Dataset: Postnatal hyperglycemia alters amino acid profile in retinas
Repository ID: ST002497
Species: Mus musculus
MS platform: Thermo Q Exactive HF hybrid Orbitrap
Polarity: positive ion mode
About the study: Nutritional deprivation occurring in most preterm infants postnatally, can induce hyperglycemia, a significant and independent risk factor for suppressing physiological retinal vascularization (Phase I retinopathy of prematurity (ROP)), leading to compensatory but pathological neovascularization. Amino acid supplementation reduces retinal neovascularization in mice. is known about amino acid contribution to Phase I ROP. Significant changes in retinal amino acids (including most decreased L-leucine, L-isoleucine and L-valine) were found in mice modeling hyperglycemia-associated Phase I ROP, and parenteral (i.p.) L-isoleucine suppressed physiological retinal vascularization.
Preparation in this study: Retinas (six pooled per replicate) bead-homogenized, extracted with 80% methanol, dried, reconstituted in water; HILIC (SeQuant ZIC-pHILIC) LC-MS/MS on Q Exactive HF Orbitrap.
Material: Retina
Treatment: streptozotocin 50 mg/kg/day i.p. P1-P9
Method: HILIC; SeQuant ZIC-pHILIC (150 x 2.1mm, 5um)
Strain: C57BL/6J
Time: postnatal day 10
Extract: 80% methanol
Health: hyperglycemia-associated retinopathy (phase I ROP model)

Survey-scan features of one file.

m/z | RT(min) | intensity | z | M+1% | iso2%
145.9855 | 2.13 | 6.4e4 | - | - | -
256.0587 | 2.15 | 7.1e4 | 1 | 11 | -
193.0947 | 2.24 | 1.2e5 | - | - | -
250.0507 | 2.26 | 1.0e5 | - | - | -
261.1207 | 2.26 | 6.2e4 | - | - | -
209.0685 | 2.26 | 3.0e4 | - | - | -
213.0983 | 2.31 | 3.5e5 | 1 | 10 | -
214.0907 | 2.31 | 1.8e5 | - | - | -
212.1513 | 2.31 | 4.2e4 | - | - | -
256.1653 | 2.33 | 5.1e4 | - | - | -
212.0400 | 2.33 | 3.7e4 | - | - | -
858.5266 | 2.33 | 3.6e4 | 1 | 72 | -
884.5439 | 2.35 | 8.4e4 | 1 | 58 | -
766.5594 | 2.35 | 6.8e4 | - | - | -
625.5191 | 2.35 | 5.0e4 | - | - | -
790.5595 | 2.35 | 4.1e4 | 1 | 66 | -
694.5396 | 2.35 | 3.4e4 | - | - | -
812.5441 | 2.37 | 1.2e5 | 1 | 40 | -
194.0844 | 2.37 | 1.1e5 | - | - | -
908.5436 | 2.37 | 6.7e4 | 1 | 89 | -
577.5192 | 2.37 | 6.5e4 | 1 | 43 | -
910.5587 | 2.37 | 6.5e4 | - | - | -
313.1755 | 2.37 | 4.0e4 | - | - | -
212.0386 | 2.37 | 3.8e4 | - | - | -
762.5282 | 2.37 | 3.6e4 | - | - | -
627.5349 | 2.40 | 2.9e5 | 1 | 50 | 10
880.5126 | 2.40 | 2.0e5 | 1 | 58 | 28
658.5408 | 2.40 | 1.9e5 | 1 | 50 | -
876.5597 | 2.40 | 1.3e5 | 1 | 55 | -
686.5721 | 2.40 | 1.2e5 | 1 | 44 | -
634.5405 | 2.40 | 1.1e5 | 1 | 47 | -
564.5350 | 2.40 | 9.4e4 | - | - | -
902.5759 | 2.40 | 9.1e4 | 1 | 57 | -
612.5566 | 2.40 | 6.7e4 | - | - | -
240.1421 | 2.40 | 4.9e4 | - | - | -
684.5565 | 2.40 | 4.7e4 | - | - | -
610.5406 | 2.40 | 4.5e4 | - | - | -
788.5456 | 2.40 | 4.2e4 | - | - | -
548.5401 | 2.40 | 4.1e4 | - | - | -
584.5249 | 2.40 | 3.8e4 | - | - | -
586.5406 | 2.40 | 3.3e4 | - | - | -
520.5092 | 2.40 | 3.1e4 | - | - | -
538.5195 | 2.42 | 3.3e5 | 1 | 34 | -
774.5433 | 2.42 | 3.2e5 | 1 | 43 | -
720.5545 | 2.42 | 2.5e5 | 1 | 47 | -
718.5387 | 2.42 | 1.9e5 | 1 | 41 | -
836.5218 | 2.42 | 1.8e5 | - | - | -
680.4806 | 2.42 | 1.6e5 | 1 | 40 | -
744.5540 | 2.42 | 9.6e4 | - | - | -
796.5853 | 2.42 | 8.9e4 | 1 | 43 | -
638.3369 | 2.42 | 8.7e4 | - | - | -
594.5823 | 2.42 | 7.1e4 | 1 | 46 | -
599.5035 | 2.42 | 6.6e4 | - | - | -
660.5575 | 2.42 | 6.5e4 | - | - | -
887.5640 | 2.42 | 6.5e4 | 1 | 51 | -
702.5438 | 2.42 | 6.0e4 | - | - | -
820.5859 | 2.42 | 5.9e4 | - | - | -
630.5093 | 2.42 | 5.7e4 | - | - | -
130.9666 | 2.42 | 5.6e4 | - | - | -
363.2372 | 2.42 | 5.4e4 | - | - | -
648.6293 | 2.42 | 5.3e4 | 1 | 63 | -
741.5259 | 2.42 | 4.7e4 | - | - | -
357.2143 | 2.42 | 4.7e4 | - | - | -
788.5224 | 2.42 | 4.6e4 | - | - | -
779.5774 | 2.42 | 4.1e4 | - | - | -
83.0475 | 2.42 | 4.1e4 | - | - | -
882.6005 | 2.42 | 3.7e4 | - | - | -
912.5750 | 2.42 | 3.6e4 | 1 | 69 | -
347.4270 | 2.42 | 3.2e4 | - | - | -
776.5598 | 2.45 | 2.8e5 | 1 | 54 | 21
628.1946 | 2.45 | 2.7e5 | 1 | 47 | 35
724.5279 | 2.45 | 2.3e5 | 1 | 45 | 13
702.2138 | 2.45 | 1.9e5 | 1 | 51 | 35
752.5602 | 2.45 | 1.4e5 | 1 | 44 | -
654.3316 | 2.45 | 1.2e5 | 1 | 36 | -
862.6318 | 2.45 | 1.1e5 | - | - | -
424.7500 | 2.45 | 8.2e4 | - | - | -
663.4535 | 2.45 | 7.9e4 | 1 | 49 | -
858.6005 | 2.45 | 7.7e4 | - | - | -
860.6157 | 2.45 | 6.0e4 | 1 | 63 | -
716.5224 | 2.45 | 5.5e4 | - | - | -
334.4786 | 2.45 | 5.1e4 | - | - | -
742.5385 | 2.45 | 4.7e4 | - | - | -
588.4470 | 2.45 | 4.3e4 | - | - | -
184.0733 | 2.45 | 3.9e4 | - | - | -
568.4936 | 2.45 | 3.3e4 | - | - | -
385.2737 | 2.45 | 3.3e4 | - | - | -
924.2704 | 2.45 | 3.2e4 | - | - | -
746.6058 | 2.47 | 2.9e5 | 1 | 48 | -
750.5447 | 2.47 | 2.7e5 | 1 | 41 | -
838.6329 | 2.47 | 1.3e5 | 1 | 67 | -
776.2323 | 2.47 | 1.1e5 | 1 | 65 | 52
747.5730 | 2.47 | 9.8e4 | 1 | 76 | -
388.2052 | 2.47 | 8.3e4 | - | - | -
850.2512 | 2.47 | 8.1e4 | 1 | 62 | -
489.2269 | 2.47 | 7.5e4 | - | - | -
760.2105 | 2.47 | 7.4e4 | - | - | -
774.6007 | 2.47 | 7.0e4 | 1 | 45 | -
794.6059 | 2.47 | 6.9e4 | 1 | 62 | -
437.4100 | 2.47 | 6.3e4 | - | - | -
445.1197 | 2.47 | 6.1e4 | - | - | -
734.9315 | 2.47 | 6.1e4 | - | - | -
734.2146 | 2.47 | 5.8e4 | 1 | 53 | -
294.8608 | 2.47 | 5.4e4 | - | - | -
351.2429 | 2.47 | 5.1e4 | - | - | -
355.0693 | 2.47 | 5.0e4 | - | - | -
840.5536 | 2.47 | 4.8e4 | 1 | 53 | -
81.0454 | 2.47 | 4.2e4 | - | - | -
554.1759 | 2.50 | 4.0e5 | 1 | 38 | 21
780.5542 | 2.50 | 3.7e5 | 1 | 51 | -
480.1570 | 2.50 | 3.3e5 | 1 | 34 | 25
854.5693 | 2.50 | 3.1e5 | 1 | 62 | -
790.5384 | 2.50 | 3.1e5 | 1 | 51 | -
391.2836 | 2.50 | 3.1e5 | 1 | 24 | -
778.5385 | 2.50 | 3.0e5 | 1 | 52 | -
804.5537 | 2.50 | 3.0e5 | 1 | 50 | -
101.0602 | 2.50 | 2.8e5 | - | - | -
453.4047 | 2.50 | 2.4e5 | 1 | 38 | -
740.5227 | 2.50 | 1.5e5 | - | - | -
506.2536 | 2.50 | 1.5e5 | 1 | 28 | -
728.5220 | 2.50 | 1.4e5 | 1 | 47 | -
371.1008 | 2.50 | 1.4e5 | 1 | 31 | -
830.5701 | 2.50 | 1.4e5 | 1 | 61 | -
718.5748 | 2.50 | 1.3e5 | 1 | 53 | -
440.3156 | 2.50 | 1.2e5 | - | - | -
814.6326 | 2.50 | 1.2e5 | 1 | 53 | -
363.3446 | 2.50 | 9.5e4 | - | - | -
387.2791 | 2.50 | 8.8e4 | - | - | -
190.0712 | 2.50 | 8.2e4 | - | - | -
416.3730 | 2.50 | 8.2e4 | - | - | -
828.5515 | 2.50 | 8.0e4 | - | - | -
350.2060 | 2.50 | 7.9e4 | - | - | -
813.6843 | 2.50 | 7.3e4 | 1 | 59 | -
720.5908 | 2.50 | 7.1e4 | - | - | -
744.5901 | 2.50 | 6.9e4 | - | - | -
864.6481 | 2.50 | 6.9e4 | - | - | -
760.9663 | 2.50 | 6.9e4 | 1 | 47 | -
768.5896 | 2.50 | 6.1e4 | - | - | -
419.3154 | 2.50 | 6.0e4 | - | - | -
290.1889 | 2.50 | 5.9e4 | - | - | -
256.8502 | 2.50 | 5.9e4 | - | - | -
766.5744 | 2.50 | 5.6e4 | - | - | -
812.5217 | 2.50 | 5.0e4 | - | - | -
745.5573 | 2.50 | 4.8e4 | - | - | -
364.3570 | 2.54 | 2.8e5 | 1 | 24 | -
389.1112 | 2.54 | 2.5e5 | 1 | 25 | 19
310.3100 | 2.54 | 2.4e5 | 1 | 20 | -
362.3414 | 2.54 | 2.2e5 | - | - | -
406.1379 | 2.54 | 1.6e5 | 1 | 28 | -
425.3731 | 2.54 | 1.6e5 | 1 | 30 | -
463.1302 | 2.54 | 1.5e5 | 1 | 26 | -
308.2945 | 2.54 | 1.4e5 | - | - | -
565.3154 | 2.54 | 1.3e5 | - | - | -
837.5250 | 2.54 | 1.2e5 | - | - | -
364.2690 | 2.54 | 1.1e5 | - | - | -
452.3215 | 2.54 | 8.7e4 | - | - | -
430.2433 | 2.54 | 8.1e4 | - | - | -
674.5050 | 2.54 | 6.1e4 | - | - | -
520.3686 | 2.54 | 5.6e4 | - | - | -
384.7719 | 2.54 | 5.3e4 | - | - | -
468.1911 | 2.54 | 4.9e4 | - | - | -
863.6347 | 2.54 | 4.7e4 | - | - | -
476.3215 | 2.54 | 4.4e4 | - | - | -
729.5907 | 2.54 | 4.1e4 | - | - | -
142.0863 | 2.54 | 4.1e4 | - | - | -
402.3364 | 2.54 | 4.1e4 | - | - | -
383.2174 | 2.54 | 3.8e4 | - | - | -
409.3787 | 2.54 | 3.7e4 | - | - | -
354.2426 | 2.54 | 3.5e4 | - | - | -
312.3257 | 2.56 | 3.5e5 | 1 | 21 | -
754.5378 | 2.56 | 2.4e5 | 1 | 50 | -
354.3362 | 2.56 | 2.2e5 | 1 | 35 | -
352.3207 | 2.56 | 1.9e5 | - | - | -
350.3046 | 2.56 | 1.8e5 | - | - | -
405.2896 | 2.56 | 1.4e5 | - | - | -
283.1611 | 2.56 | 1.3e5 | - | - | -
306.2424 | 2.56 | 9.5e4 | - | - | -
346.2737 | 2.56 | 8.6e4 | - | - | -
327.2316 | 2.56 | 7.8e4 | - | - | -
420.3105 | 2.56 | 6.8e4 | - | - | -
702.5069 | 2.56 | 4.2e4 | - | - | -
793.5934 | 2.56 | 4.0e4 | - | - | -
440.4098 | 2.56 | 3.5e4 | - | - | -
328.4289 | 2.59 | 2.8e5 | 1 | 20 | -
347.2478 | 2.59 | 2.3e5 | 1 | 29 | -
746.5702 | 2.59 | 2.1e5 | - | - | -
223.0634 | 2.59 | 2.1e5 | - | - | -
550.2328 | 2.59 | 1.9e5 | 1 | 26 | -
558.4210 | 2.59 | 1.8e5 | 1 | 39 | -
332.1189 | 2.59 | 1.8e5 | - | - | -
466.1752 | 2.59 | 1.4e5 | - | - | -
297.0822 | 2.59 | 1.4e5 | - | - | -
342.3362 | 2.59 | 1.4e5 | - | - | -
616.4632 | 2.59 | 1.2e5 | 1 | 47 | -
134.0964 | 2.59 | 1.1e5 | - | - | -
360.3257 | 2.59 | 1.1e5 | - | - | -
340.2844 | 2.59 | 1.1e5 | - | - | -
397.3786 | 2.59 | 9.3e4 | - | - | -
285.2209 | 2.59 | 9.1e4 | - | - | -
364.2840 | 2.59 | 8.5e4 | - | - | -
